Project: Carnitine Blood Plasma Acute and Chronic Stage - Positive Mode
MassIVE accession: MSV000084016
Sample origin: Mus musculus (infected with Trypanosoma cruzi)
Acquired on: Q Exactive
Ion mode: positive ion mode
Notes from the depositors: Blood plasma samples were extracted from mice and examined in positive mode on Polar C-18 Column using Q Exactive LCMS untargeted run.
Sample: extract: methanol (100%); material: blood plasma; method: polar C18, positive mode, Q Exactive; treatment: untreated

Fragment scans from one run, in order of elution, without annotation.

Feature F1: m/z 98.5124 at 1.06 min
56.9655	26
70.0657	4
71.0497	3
72.9377	13
77.9993	14
87.0045	100
90.9481	8
96.0098	10

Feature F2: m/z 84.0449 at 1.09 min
56.0502	20
84.0448	100

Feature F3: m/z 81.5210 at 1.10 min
53.0394	3
56.9655	100
79.0185	3
79.0547	8

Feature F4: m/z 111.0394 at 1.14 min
55.0550	3
56.9655	3
77.0134	3
78.9995	3
83.0495	3
83.0608	3
88.0046	100
97.0099	58
106.0150	4

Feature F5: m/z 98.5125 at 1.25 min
56.9655	30
70.0657	5
71.0498	5
71.0610	2
72.9377	11
77.9994	14
87.0045	100
90.9481	7
96.0097	11

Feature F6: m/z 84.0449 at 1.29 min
56.0502	20
72.0284	1
84.0449	100

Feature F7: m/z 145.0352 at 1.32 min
60.9871	3
71.0498	5
78.9976	6
84.9602	7
97.0080	13
99.0444	14
104.0087	3
121.9664	5
122.0193	100
127.0391	3
145.0358	3

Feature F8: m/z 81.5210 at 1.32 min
53.0394	2
56.9655	100
79.0183	4
79.0548	8

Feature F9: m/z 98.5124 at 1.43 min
56.9655	33
70.0657	4
71.0496	4
72.9377	13
77.9993	11
87.0045	100
90.9481	8
96.0097	10

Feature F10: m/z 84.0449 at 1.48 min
56.0502	19
84.0449	100

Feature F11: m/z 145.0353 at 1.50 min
60.9872	3
62.9298	2
71.0498	4
78.9976	6
84.9602	7
97.0080	12
99.0444	14
104.0089	3
121.9664	6
122.0194	100
127.0392	3
145.0353	2

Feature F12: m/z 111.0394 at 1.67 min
56.9655	4
57.9354	2
77.0134	4
78.9995	5
83.0608	4
87.0044	3
88.0046	100
97.0099	52
106.0150	3

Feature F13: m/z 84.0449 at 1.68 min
56.0502	21
84.0449	100

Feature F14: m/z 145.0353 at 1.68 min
60.9871	3
62.9298	2
71.0497	4
78.9976	6
84.9601	6
97.0080	14
99.0444	12
104.0090	3
121.9664	7
122.0194	100
127.0391	3
145.0356	3

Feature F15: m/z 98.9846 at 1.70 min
55.9351	1
56.9655	3
57.9354	1
71.0497	4
71.0610	1
72.9376	6
77.9993	6
81.0702	1
87.0044	44
88.0046	17
90.9480	4
96.0096	5
97.0098	7
98.9845	100

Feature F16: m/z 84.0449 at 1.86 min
56.0502	19
84.0449	100

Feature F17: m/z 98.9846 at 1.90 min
56.9655	4
57.9355	1
71.0498	4
71.0607	1
72.9378	5
77.9992	5
87.0045	45
88.0046	16
90.9480	4
96.0098	4
97.0099	8
98.9845	100

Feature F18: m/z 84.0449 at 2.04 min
56.0502	19
72.0284	1
84.0448	100

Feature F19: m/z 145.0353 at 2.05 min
60.9871	3
71.0497	4
78.9976	6
84.9601	5
97.0080	12
99.0444	12
104.0089	4
121.9663	6
122.0193	100
127.0389	3
145.0354	3

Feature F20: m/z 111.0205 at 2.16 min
56.9655	4
68.0080	2
77.0133	4
78.9993	3
83.0609	3
87.0044	2
88.0047	100
97.0099	60

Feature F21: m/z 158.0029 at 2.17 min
78.9976	25
97.0080	67
106.9922	67
111.9687	3
112.0759	4
125.0026	100
130.0078	2
148.0182	2
158.0033	3

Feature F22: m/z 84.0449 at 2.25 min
56.0502	19
84.0449	100

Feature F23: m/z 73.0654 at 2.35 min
53.0029	4
55.0549	6
56.0503	1
56.0585	2
73.0654	100

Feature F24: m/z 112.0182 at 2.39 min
56.0502	2
56.9655	3
68.0081	2
68.0501	2
70.0656	4
70.9424	8
70.9584	7
77.0133	6
79.9970	4
84.0448	2
84.0812	5
88.0046	6
88.9528	3
88.9689	3
89.0023	100
94.0654	2
97.0098	3
98.0076	58
107.0128	4

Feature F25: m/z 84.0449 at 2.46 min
56.0502	20
84.0449	100

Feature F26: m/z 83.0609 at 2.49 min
55.0187	2
55.0549	20
56.0502	5
71.0297	18
83.0609	100

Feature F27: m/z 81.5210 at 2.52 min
53.0393	3
56.9655	100
79.0185	4
79.0548	11

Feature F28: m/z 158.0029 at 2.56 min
60.9870	2
75.9360	2
78.9976	24
88.0220	13
97.0080	67
106.9922	63
112.0760	3
116.9620	2
125.0026	100
130.0080	4
148.0185	4
158.0032	3

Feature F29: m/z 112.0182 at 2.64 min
56.9654	2
70.0657	3
70.9422	3
70.9585	5
77.0134	3
79.9971	3
88.0046	6
89.0023	100
97.0097	3
98.0076	61
107.0128	3

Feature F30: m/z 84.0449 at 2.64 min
56.0502	19
84.0449	100

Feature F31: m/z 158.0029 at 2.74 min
56.9655	13
60.9870	2
74.9381	2
75.9359	3
78.9976	24
91.0547	9
97.0080	64
106.9923	65
112.0759	4
115.9643	2
116.9619	3
116.9679	2
120.0238	2
120.0808	2
125.0027	100
130.0080	5
134.9714	2
148.0185	4
150.0076	3
158.0033	2

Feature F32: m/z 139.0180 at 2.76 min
55.0552	3
55.9352	4
56.9357	3
56.9655	100
71.8872	2
79.9495	8
81.0704	3
83.0499	4
93.0454	2
93.0705	8
94.0407	3
95.0495	3
97.0655	5
115.9704	16
121.0400	8
121.0650	3
129.9526	3

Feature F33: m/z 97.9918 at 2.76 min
56.9655	100
70.0658	8
77.9994	2
87.0046	11

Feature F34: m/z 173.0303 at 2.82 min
71.9298	5
72.9304	2
72.9377	10
80.9931	4
89.9403	9
90.9036	8
90.9413	4
90.9480	10
97.0079	4
99.0036	30
104.0090	5
107.9507	13
108.9510	6
113.9639	2
122.0194	100
125.9611	7
126.9620	3
130.9665	12
131.9300	5
131.9505	2
131.9682	13
132.0036	38
145.0349	4
148.9771	14
149.9409	7
149.9608	7
149.9786	16
150.0141	98
167.9714	2
173.0294	5

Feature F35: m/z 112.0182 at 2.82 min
70.9584	4
77.0134	4
88.0048	6
89.0024	100
97.0099	3
98.0076	55
107.0127	4

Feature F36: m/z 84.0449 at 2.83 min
56.0502	20
84.0449	100

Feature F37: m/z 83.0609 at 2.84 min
55.0186	3
55.0550	13
71.0300	3
83.0609	100

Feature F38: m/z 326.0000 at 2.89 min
56.9656	2
84.0811	4
86.0968	3
187.0058	5
205.0170	47
223.0275	100
241.0379	23
246.0425	5
284.9748	3
302.9839	44
320.9945	19
326.0004	3

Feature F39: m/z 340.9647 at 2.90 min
55.9351	62
71.9296	3
72.9379	3
165.9710	9
178.9794	3
179.9868	9
183.9815	3
191.9872	6
194.0027	8
197.9980	2
207.9817	8
209.9972	3
218.9737	6
219.9791	10
237.9917	49
238.0136	2
256.0023	100
261.0078	69
274.0128	37
279.0182	66
297.0292	10
302.0345	3
317.8672	3
340.9633	3

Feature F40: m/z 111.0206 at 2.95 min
78.9993	2
88.0047	100
97.0099	53
106.0150	2
